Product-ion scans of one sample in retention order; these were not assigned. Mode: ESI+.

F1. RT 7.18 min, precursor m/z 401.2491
m/z,RA
135.0488,25
147.0758,25
183.0905,26
210.0950,32
221.0826,22
245.0302,25
258.9946,28
283.1468,25
343.1299,101
359.2113,25
385.2811,27
387.1862,37
399.2755,27
401.2498,1000

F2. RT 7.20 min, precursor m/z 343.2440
m/z,RA
119.0494,68
125.0288,53
155.1135,65
206.0485,60
272.0852,55
300.0661,65
301.0284,60
308.2735,53
310.0797,65
317.1857,53
319.1391,65
341.2197,70
341.2434,90
343.2453,1000

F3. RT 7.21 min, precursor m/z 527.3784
m/z,RA
89.0569,343
113.1350,117
133.0850,203
150.0221,114
157.1568,166
177.1104,323
185.1505,191
201.1819,437
221.1389,189
283.1703,117
409.3171,497
415.2605,280
483.3492,171
527.3768,1000

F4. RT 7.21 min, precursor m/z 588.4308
m/z,RA
80.0516,27
89.0572,81
113.1266,31
133.0844,147
177.1094,40
201.1775,29
221.1348,27
239.1237,26
299.9727,27
571.4061,202
572.4084,46
573.1584,27
573.4025,34
588.4323,1000

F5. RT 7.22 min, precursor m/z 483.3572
m/z,RA
89.0574,168
133.0834,635
158.9602,139
177.0849,188
177.1089,154
184.0919,154
185.1509,1000
186.1536,178
224.0614,144
409.1476,154
461.1484,216
467.3149,447
468.3347,245
480.8445,188

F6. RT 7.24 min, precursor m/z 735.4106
m/z,RA
177.0863,1000
185.1508,144
207.0979,952
208.1012,208
283.1513,670
284.1563,109
359.2024,522
360.2103,135
361.1998,160
377.2159,208
389.2094,115
404.6935,106
703.3883,522
704.3849,208

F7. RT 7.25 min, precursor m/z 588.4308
m/z,RA
89.0595,98
117.0914,18
133.0840,105
157.1607,35
177.1092,27
201.1822,40
202.1857,31
221.1398,24
245.2151,19
459.2833,29
571.4052,187
572.4023,54
585.4454,17
588.4318,1000

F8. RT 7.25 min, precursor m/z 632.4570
m/z,RA
89.0588,109
117.0912,28
133.0874,82
221.1384,63
223.0008,33
245.2097,32
321.1466,60
339.1592,36
546.2154,25
589.2697,30
596.7006,25
615.4321,106
616.4384,74
632.4583,1000

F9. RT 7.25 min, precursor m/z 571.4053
m/z,RA
89.0572,1000
133.0845,749
157.1577,295
177.1107,723
185.1507,546
201.1760,220
245.2097,388
298.1688,159
353.2294,216
453.3447,485
459.2795,189
460.2927,278
555.3646,198
571.4095,740

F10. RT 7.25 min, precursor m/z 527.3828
m/z,RA
117.0934,67
133.0853,204
185.1527,1000
186.1569,118
201.1842,101
221.1393,92
373.1315,69
406.1375,69
409.3128,830
410.3192,215
510.3458,65
511.3369,114
511.3857,67
512.3522,69

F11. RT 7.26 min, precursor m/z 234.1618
m/z,RA
81.0686,87
97.0995,91
99.9829,222
125.1100,100
151.9400,117
163.1467,104
174.0488,91
181.1533,183
191.9759,91
198.1843,117
203.0552,152
213.0933,148
223.1056,96
234.1620,1000

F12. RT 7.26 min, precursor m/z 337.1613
m/z,RA
85.1011,281
177.0867,71
185.0260,87
195.1221,79
207.0946,76
219.1755,63
237.9670,71
289.2701,63
299.1672,134
317.1804,76
321.1451,93
321.2599,470
335.2248,60
337.1588,1000

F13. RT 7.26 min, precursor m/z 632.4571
m/z,RA
87.0420,22
89.0582,93
113.1294,13
117.0879,15
133.0854,110
177.1101,37
201.1839,21
339.1583,14
353.2159,17
503.3077,24
615.4319,162
616.4384,41
617.4236,16
632.4573,1000

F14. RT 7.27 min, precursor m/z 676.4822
m/z,RA
89.0581,255
117.0877,90
133.0824,81
157.1602,65
177.1138,122
201.1789,73
219.1181,74
233.1763,60
355.1159,92
365.2041,71
573.3218,69
659.4557,292
674.4980,104
676.4874,1000

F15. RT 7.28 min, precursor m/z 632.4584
m/z,RA
89.0583,80
133.0837,81
177.1078,34
265.1684,24
316.1893,23
321.1499,42
333.1523,23
339.1535,26
615.4376,145
616.4354,74
617.4345,23
627.3960,22
629.4500,26
632.4570,1000

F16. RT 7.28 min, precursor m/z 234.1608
m/z,RA
81.0685,53
83.0869,45
109.1012,38
111.0815,50
121.1024,32
125.0898,50
151.9756,42
153.0302,50
191.9278,56
196.1723,40
198.1856,155
204.9827,57
209.9351,35
234.1623,1000

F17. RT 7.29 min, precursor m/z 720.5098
m/z,RA
89.0599,144
177.1107,193
269.9897,56
343.1314,159
373.1442,69
391.1430,62
392.1613,62
411.1959,86
573.3373,75
574.5024,60
591.3380,58
703.4624,163
704.4922,123
720.5057,1000

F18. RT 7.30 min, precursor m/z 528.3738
m/z,RA
133.0871,82
149.1050,51
171.1336,202
177.1086,82
185.1537,1000
186.1535,120
221.1564,51
245.2135,62
371.2269,84
376.2626,49
398.9892,54
511.3495,128
512.3417,47
528.3718,683

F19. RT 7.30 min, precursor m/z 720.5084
m/z,RA
89.0605,167
133.0867,151
221.1353,53
245.2120,46
343.1285,73
355.1336,37
362.7018,32
391.1469,40
574.3266,33
691.2886,41
703.4869,108
704.4890,109
706.4925,35
720.5114,1000

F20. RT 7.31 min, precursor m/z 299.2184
m/z,RA
83.0829,39
105.0708,27
171.0393,38
185.1679,33
199.0485,27
242.1942,30
246.0048,27
250.0632,36
263.0558,30
279.2353,36
280.1262,39
282.2836,39
283.2672,37
299.2205,1000

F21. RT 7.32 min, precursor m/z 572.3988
m/z,RA
89.0587,69
133.0868,165
171.1350,342
172.1423,59
177.1127,48
185.1523,1000
186.1577,171
187.1572,68
317.2363,57
327.1973,48
453.3392,159
555.3823,128
556.3798,103
572.4010,795

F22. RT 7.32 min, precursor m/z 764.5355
m/z,RA
117.0850,78
133.0822,47
161.1145,80
177.1079,49
207.0999,186
250.0980,44
283.1512,79
343.1322,49
359.1982,92
720.7467,50
722.2806,60
747.5113,78
748.5138,100
764.5328,1000

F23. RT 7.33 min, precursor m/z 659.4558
m/z,RA
89.0587,142
133.0847,265
171.1363,160
177.1143,231
185.1528,578
186.1488,209
237.1463,138
343.1298,1000
344.1355,287
541.3926,601
542.4014,291
564.3746,157
643.4499,183
659.4561,231

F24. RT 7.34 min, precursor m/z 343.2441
m/z,RA
111.0990,12
149.0613,19
200.1680,12
231.1183,14
269.1414,17
275.1114,14
311.1711,16
317.1908,15
325.2548,29
341.1267,22
341.1802,26
341.2301,10
341.6875,21
343.2453,1000

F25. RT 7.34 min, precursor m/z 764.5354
m/z,RA
89.0588,232
133.0878,105
157.0906,45
177.0869,119
207.1077,88
283.1506,51
297.1702,40
512.1308,46
607.2462,47
664.2438,38
747.5209,56
748.5150,97
762.3176,47
764.5389,1000

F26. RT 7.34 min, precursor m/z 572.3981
m/z,RA
103.0751,84
133.0881,112
166.0842,48
171.1383,696
185.1524,348
199.1652,49
285.3578,41
343.1423,64
389.9139,52
453.3406,119
462.5206,48
555.3745,112
556.3794,67
572.3986,1000

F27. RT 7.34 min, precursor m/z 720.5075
m/z,RA
89.0559,181
133.0840,152
201.1839,98
221.1476,105
265.1683,203
337.1519,94
343.1260,323
358.1521,109
391.1412,145
504.1368,94
623.2296,127
703.4879,210
717.5350,120
720.5071,1000

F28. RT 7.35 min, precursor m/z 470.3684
m/z,RA
133.0825,108
171.1372,264
172.1392,151
177.1062,101
327.2022,95
391.1508,141
409.1612,106
421.1766,88
453.3430,520
454.3443,143
467.2239,83
467.7923,85
468.7554,103
470.3690,1000

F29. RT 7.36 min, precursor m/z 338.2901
m/z,RA
85.0998,65
89.0564,110
133.0783,67
177.1131,61
195.1218,156
232.0692,42
299.1718,67
317.1843,91
321.2643,1000
322.2614,153
323.2647,46

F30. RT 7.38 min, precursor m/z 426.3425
m/z,RA
89.0582,205
133.0844,135
177.1086,109
210.1144,88
215.2017,57
216.2136,51
221.1404,62
283.1778,107
375.1568,58
409.3161,1000
410.3175,244
411.3130,70
424.2772,55
426.3403,648

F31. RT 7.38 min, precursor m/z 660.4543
m/z,RA
103.0710,80
171.1346,683
172.1397,112
177.1141,80
185.1533,510
186.1562,111
343.1363,65
541.3971,374
542.4004,86
563.3748,402
564.3796,233
565.3966,75
643.4239,73
660.4537,1000

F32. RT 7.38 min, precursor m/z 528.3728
m/z,RA
89.0604,38
103.0721,45
171.1366,859
172.1419,122
185.1470,50
528.3738,1000

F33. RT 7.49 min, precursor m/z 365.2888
m/z,RA
85.0995,75
87.0437,47
89.0578,349
127.1450,49
133.0848,413
177.1108,161
195.1217,74
215.1944,46
221.1314,52
239.1480,1000
240.1516,125
259.2257,54
365.2896,657

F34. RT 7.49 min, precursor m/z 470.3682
m/z,RA
85.1014,65
89.0581,194
127.1443,61
133.0850,184
177.1123,115
215.1961,80
221.1388,42
259.2242,69
327.2044,86
405.1586,55
453.3427,1000
454.3461,219
470.3683,996

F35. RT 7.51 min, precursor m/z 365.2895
m/z,RA
85.1004,103
89.0580,628
127.1464,54
133.0846,574
151.0931,50
171.1708,46
177.1104,175
195.1244,51
215.1990,65
221.1370,34
239.1480,845
240.1521,113
259.2239,47
365.2894,1000

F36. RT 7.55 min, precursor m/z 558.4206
m/z,RA
85.0992,42
89.0581,141
127.1455,39
133.0841,160
134.0888,24
177.1089,53
221.1367,35
259.2260,25
265.1682,22
283.1771,15
541.3954,284
542.3973,84
543.4103,18
558.4224,1000

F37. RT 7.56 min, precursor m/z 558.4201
m/z,RA
89.0582,123
117.0927,33
127.1437,35
133.0829,179
177.1117,107
221.1367,23
239.1409,22
265.1630,45
292.2303,26
541.3969,254
542.3964,116
543.4012,28
556.4214,30
558.4206,1000

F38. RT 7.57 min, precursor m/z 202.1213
m/z,RA
126.0407,58
139.0511,137
145.0154,34
148.0557,58
163.0255,32
175.0172,9
175.0298,10
180.1106,21
181.0588,11
189.0379,28
189.1132,53
190.0449,10
191.1109,15
202.1207,1000

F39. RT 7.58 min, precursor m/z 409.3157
m/z,RA
85.0997,99
89.0583,533
127.1471,63
133.0846,451
171.1741,114
177.1110,293
195.1203,34
215.1994,190
221.1378,51
259.2263,115
283.1746,354
284.1760,47
365.2892,35
409.3156,1000

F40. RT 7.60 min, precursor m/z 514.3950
m/z,RA
85.0994,26
89.0587,203
127.1467,26
133.0845,186
171.1731,27
177.1116,81
215.2014,28
259.2261,30
371.2268,83
453.3396,37
497.3691,538
498.3718,125
499.3736,23
514.3954,1000

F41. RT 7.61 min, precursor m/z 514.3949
m/z,RA
85.1000,25
89.0580,182
133.0846,161
171.1743,27
177.1116,82
215.1998,37
259.2264,29
371.2275,49
497.3676,529
498.3710,123
499.3740,28
514.3947,1000

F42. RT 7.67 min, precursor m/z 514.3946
m/z,RA
89.0583,125
133.0847,115
171.1725,25
177.1108,67
215.1999,43
221.1382,24
259.2263,37
371.2257,45
497.3681,537
498.3715,127
514.3947,1000

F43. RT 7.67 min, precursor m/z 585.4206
m/z,RA
85.0995,78
89.0584,551
117.0898,68
127.1464,61
133.0847,525
171.1729,120
177.1110,341
215.1998,217
221.1373,121
259.2260,178
265.1627,72
309.1911,62
459.2784,138
585.4203,1000

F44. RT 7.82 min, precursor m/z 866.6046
m/z,RA
85.0997,20
89.0581,127
117.0885,21
127.1441,14
133.0866,92
171.1720,23
177.1095,34
215.2013,18
265.1657,13
353.2155,14
849.5787,53
850.5886,39
863.5921,17
866.6040,1000

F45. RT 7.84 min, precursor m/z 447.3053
m/z,RA
80.0530,44
85.0990,64
89.0581,265
102.0652,47
124.0792,60
133.0841,252
155.0987,111
177.1104,250
199.1243,99
221.1392,71
373.2144,59
384.2340,51
436.2849,76
445.3131,1000

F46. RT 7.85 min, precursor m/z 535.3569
m/z,RA
85.0995,97
89.0586,454
133.0839,572
155.0972,188
177.1107,533
199.1239,172
221.1372,219
243.1501,167
524.3347,268
524.8380,205
532.3110,122
532.8483,333
533.3626,1000
533.8514,94

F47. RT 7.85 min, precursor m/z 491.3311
m/z,RA
89.0575,194
133.0846,113
155.0989,66
177.1117,166
199.1239,56
221.1379,100
243.1509,75
419.1758,104
437.1910,63
442.1919,93
480.3081,83
488.2917,48
488.7910,55
489.3384,1000

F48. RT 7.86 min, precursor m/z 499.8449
m/z,RA
85.0993,219
87.0440,180
89.0580,1000
133.0845,705
177.1094,530
215.1995,295
221.1369,381
243.1522,313
259.2262,185
265.1627,201
428.2616,196
497.3812,224
498.3070,192
499.8462,299

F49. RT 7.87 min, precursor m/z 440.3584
m/z,RA
89.0593,181
133.0845,236
177.1115,75
199.1689,80
273.2394,44
283.1731,123
362.2197,107
423.3314,1000
424.3309,212
433.8105,76
434.3020,68
440.3581,494

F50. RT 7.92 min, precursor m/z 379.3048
m/z,RA
85.0993,102
89.0575,233
99.1168,35
133.0846,323
141.1641,156
151.0933,44
177.1116,218
185.1889,69
186.1974,31
221.1380,37
229.2149,70
239.1479,460
273.2398,50
379.3052,1000

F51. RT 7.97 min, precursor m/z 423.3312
m/z,RA
85.0994,203
89.0579,471
117.0916,45
133.0852,332
134.0867,37
141.1640,75
177.1090,194
185.1905,36
221.1389,66
229.2155,152
239.1470,65
283.1726,385
284.1773,48
423.3314,1000

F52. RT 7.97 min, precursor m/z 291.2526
m/z,RA
85.0987,104
89.0580,572
107.0691,71
133.0862,227
141.1640,78
151.0963,1000
152.0994,68
229.2128,44
291.2542,278

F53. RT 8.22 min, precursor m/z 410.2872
m/z,RA
80.0528,142
85.0995,156
89.0587,873
102.0669,155
124.0791,171
133.0847,1000
146.0937,125
155.0982,460
177.1115,758
199.1235,277
221.1384,275
243.1505,98
340.2103,184
407.7482,155

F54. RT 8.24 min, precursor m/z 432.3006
m/z,RA
85.1003,193
89.0583,900
102.0668,227
124.0790,277
133.0844,916
146.0922,161
155.0986,448
177.1106,1000
199.1234,311
221.1380,271
243.1504,108
362.2213,122
429.7623,195
430.2628,125

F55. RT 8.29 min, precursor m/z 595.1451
m/z,RA
149.0228,341
150.0258,61
193.0484,251
199.1707,64
308.0449,69
341.0573,59
385.0909,125
386.0949,65
577.1321,1000
578.1381,372
579.1402,71
591.4083,194
592.4115,676
593.4116,148

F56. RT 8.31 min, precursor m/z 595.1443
m/z,RA
89.0577,42
133.0858,80
149.0215,239
177.1086,43
193.0493,122
199.1693,57
385.0914,105
577.1342,1000
578.1369,314
591.4063,124
592.4087,480
593.3790,58
593.4121,95

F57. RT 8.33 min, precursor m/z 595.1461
m/z,RA
89.0579,140
133.0829,110
149.0224,206
168.1040,59
177.1089,109
193.0472,171
199.1671,146
385.0917,168
577.1319,1000
578.1360,250
591.4043,230
592.4098,593
593.3705,136
593.4093,189

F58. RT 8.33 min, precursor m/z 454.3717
m/z,RA
85.0994,90
89.0577,299
133.0847,301
155.0980,70
177.1109,191
221.1419,76
243.2305,87
283.1743,182
409.3151,87
437.3470,1000
438.3492,216
443.2902,62
451.2752,67
454.3743,540

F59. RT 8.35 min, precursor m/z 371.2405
m/z,RA
89.0574,12
177.0031,14
177.1084,16
190.0090,12
199.0145,17
221.1392,15
251.0907,12
264.0139,26
295.0242,12
304.0363,12
326.0512,35
335.0606,68
346.2128,13
371.2402,1000

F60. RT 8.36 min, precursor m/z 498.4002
m/z,RA
85.0988,38
89.0589,140
133.0838,170
155.1789,36
177.1112,134
199.1689,89
221.1371,47
243.2319,40
287.2573,35
327.2008,99
481.3733,864
482.3799,168
498.4003,1000

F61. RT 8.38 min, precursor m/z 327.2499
m/z,RA
91.0525,9
131.0837,10
149.0324,14
169.0145,9
177.0005,27
199.0117,27
202.9884,8
253.1531,9
260.1614,11
269.0599,11
304.1887,13
308.2870,9
309.2983,10
327.2509,1000

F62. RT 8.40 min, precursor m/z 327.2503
m/z,RA
126.0550,9
127.1155,8
145.0156,10
145.0970,8
185.0357,11
199.0197,13
221.0133,13
227.1038,9
233.0724,10
261.1345,8
267.2593,8
277.1017,9
304.1920,10
327.2509,1000

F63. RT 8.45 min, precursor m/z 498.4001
m/z,RA
89.0579,147
133.0845,142
177.1119,76
243.2309,32
327.1984,69
481.3730,738
482.3766,171
483.3796,34
498.4003,1000

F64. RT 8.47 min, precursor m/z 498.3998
m/z,RA
85.0997,51
89.0581,208
133.0849,206
134.0896,37
177.1099,132
221.1363,51
243.2289,40
287.2580,31
327.2014,121
481.3732,730
482.3755,207
483.3775,30
498.4004,1000

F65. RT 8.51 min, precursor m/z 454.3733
m/z,RA
89.0585,295
133.0843,266
177.1110,143
283.1736,518
284.1764,70
437.3469,1000
438.3499,215
454.3736,631

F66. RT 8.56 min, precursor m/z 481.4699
m/z,RA
85.1169,85
89.0761,472
99.1350,40
133.1115,511
177.1464,329
199.2460,80
221.1817,116
239.1955,40
243.2802,164
283.2336,39
287.3151,147
327.2659,364
328.2695,42
481.4692,1000

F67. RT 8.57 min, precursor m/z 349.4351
m/z,RA
89.0944,561
107.1124,65
133.1382,450
151.1561,60
177.1825,199
195.2003,1000
196.2039,85

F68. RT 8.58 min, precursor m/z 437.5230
m/z,RA
89.0942,538
117.1374,24
133.1382,487
134.1423,31
177.1823,290
195.2005,31
221.2267,62
239.2439,35
265.2697,25
283.2886,374
284.2918,43
349.4330,22
393.4789,30
437.5234,1000

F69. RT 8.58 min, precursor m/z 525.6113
m/z,RA
89.0943,483
117.1372,38
133.1383,499
134.1420,32
177.1825,325
221.2266,126
265.2699,63
283.2875,29
327.3338,35
371.3764,229
372.3791,37
437.5225,29
481.5681,41
525.6110,1000

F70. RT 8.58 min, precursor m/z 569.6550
m/z,RA
87.0776,32
89.0942,500
117.1369,47
133.1382,476
177.1822,344
221.2264,145
265.2697,80
283.2888,29
309.3151,47
415.4211,193
416.4253,29
481.5683,31
525.6107,35
569.6551,1000

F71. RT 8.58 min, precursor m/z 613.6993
m/z,RA
87.0775,29
89.0943,449
117.1367,55
133.1384,495
161.1813,28
177.1827,333
221.2266,136
265.2711,82
309.3143,59
353.3581,36
459.4648,143
525.6127,29
569.6534,36
613.6992,1000

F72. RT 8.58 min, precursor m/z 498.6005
m/z,RA
89.0942,369
133.1380,292
177.1827,138
221.2267,35
282.2908,38
327.3327,93
481.5668,826
482.5706,192
483.5750,39
498.6006,1000

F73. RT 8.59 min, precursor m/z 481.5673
m/z,RA
89.0943,512
117.1372,40
133.1384,569
134.1420,33
177.1827,375
221.2268,132
239.2447,36
265.2710,46
283.2886,38
327.3328,333
328.3369,49
393.4787,35
437.5216,37
481.5675,1000

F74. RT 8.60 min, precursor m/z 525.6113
m/z,RA
89.0943,471
117.1372,43
133.1384,465
134.1415,28
177.1828,320
221.2265,120
265.2716,63
283.2896,30
309.3143,28
327.3325,34
371.3765,224
372.3806,37
481.5677,35
525.6117,1000

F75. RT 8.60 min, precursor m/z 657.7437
m/z,RA
87.0776,41
89.0941,516
117.1365,70
133.1384,500
161.1815,31
177.1829,345
221.2261,146
265.2701,88
309.3153,66
353.3580,44
503.5093,125
504.5117,31
613.6985,33
657.7431,1000

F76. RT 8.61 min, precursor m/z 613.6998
m/z,RA
87.0781,25
89.0943,444
117.1371,57
133.1384,452
177.1828,342
221.2267,139
265.2708,80
309.3144,55
353.3588,36
459.4651,144
460.4695,25
525.6119,30
569.6562,43
613.6996,1000

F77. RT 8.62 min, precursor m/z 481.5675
m/z,RA
89.0943,594
117.1363,50
133.1383,620
134.1423,32
155.1599,32
177.1828,386
199.2049,35
221.2263,136
239.2436,39
265.2704,45
283.2885,46
327.3328,330
328.3367,36
481.5677,1000

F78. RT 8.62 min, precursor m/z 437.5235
m/z,RA
89.0943,784
102.1077,44
124.1299,55
133.1382,691
134.1416,44
155.1599,93
177.1827,462
195.2017,38
199.2045,68
221.2266,142
239.2433,43
283.2887,431
284.2935,43
437.5234,1000

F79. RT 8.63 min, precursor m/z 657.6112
m/z,RA
85.1166,70
89.0763,439
117.1138,62
133.1116,456
177.1465,326
199.2449,79
221.1823,143
243.2800,204
265.2177,91
287.3150,186
309.2522,74
353.2872,46
503.4079,121
657.6108,1000

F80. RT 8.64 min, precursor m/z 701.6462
m/z,RA
85.1166,85
89.0763,523
117.1135,76
133.1113,500
177.1469,333
199.2450,74
221.1815,150
243.2808,182
265.2176,96
287.3159,161
309.2519,79
353.2884,63
547.4429,94
701.6459,1000

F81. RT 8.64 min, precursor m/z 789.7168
m/z,RA
87.0606,65
89.0763,399
117.1128,86
133.1115,426
177.1473,317
199.2445,78
221.1822,132
243.2799,180
265.2161,118
287.3156,187
309.2514,97
353.2853,62
635.5114,80
789.7164,1000

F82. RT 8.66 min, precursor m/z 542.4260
m/z,RA
85.0989,23
89.0583,99
133.0850,108
155.1781,21
177.1113,59
199.2040,20
221.1369,26
243.2304,35
287.2560,35
371.2273,52
525.3992,502
526.4035,120
527.4061,24
542.4257,1000

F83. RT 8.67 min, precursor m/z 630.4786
m/z,RA
85.0995,25
89.0582,159
99.1171,13
133.0844,115
155.1789,15
177.1109,62
221.1350,15
243.2313,18
287.2564,17
459.2785,17
613.4521,205
614.4550,67
627.4634,16
630.4783,1000

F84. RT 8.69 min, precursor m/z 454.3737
m/z,RA
85.1005,44
89.0585,250
133.0844,123
177.1115,133
243.2305,50
283.1753,93
437.3477,1000
438.3511,193
454.3733,392

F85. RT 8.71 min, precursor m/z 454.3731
m/z,RA
85.0992,67
89.0582,180
133.0849,224
177.1097,78
221.1372,47
243.2390,42
283.1759,121
437.3463,1000
438.3510,189
439.3521,42
454.3712,441

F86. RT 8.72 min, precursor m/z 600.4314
m/z,RA
85.0995,42
89.0577,88
117.0544,20
133.0842,75
177.1119,35
205.1011,14
221.1375,22
229.2095,25
415.2632,16
555.4111,32
583.4316,37
584.4399,14
597.3847,39
600.4313,1000

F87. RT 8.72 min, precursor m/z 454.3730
m/z,RA
85.1018,59
89.0579,326
133.0841,211
177.1115,63
243.2289,47
283.1737,131
437.3461,1000
438.3477,209
454.3718,461

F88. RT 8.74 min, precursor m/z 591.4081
m/z,RA
89.0585,33
121.0633,14
133.0845,20
165.0880,9
177.1120,9
221.1369,8
247.2015,28
291.2331,21
573.3996,56
574.4021,27
588.3963,10
588.4537,29
589.3898,22
591.4077,1000

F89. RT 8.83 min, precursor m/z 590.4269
m/z,RA
89.0581,102
124.0794,33
133.0852,161
146.0922,32
165.0891,28
168.1067,27
177.1119,91
221.1368,39
247.2050,84
291.2311,46
447.2602,32
573.4006,328
574.4031,106
590.4262,1000

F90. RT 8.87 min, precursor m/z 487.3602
m/z,RA
85.1010,6
89.0585,24
133.0858,27
177.1096,15
221.1358,10
247.2034,7
291.2330,8
359.2065,24
485.2929,11
485.3450,138
487.3602,1000

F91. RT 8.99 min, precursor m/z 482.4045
m/z,RA
85.0996,77
89.0582,221
133.0845,253
177.1119,98
283.1758,162
465.3781,1000
466.3834,219
482.4047,740

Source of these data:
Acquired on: maXis
Method: maXis
Run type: blank
Study: Standards and Controls Relating to Belizean Sediment Metabolome Analysis
Keywords: Sediment metabolome
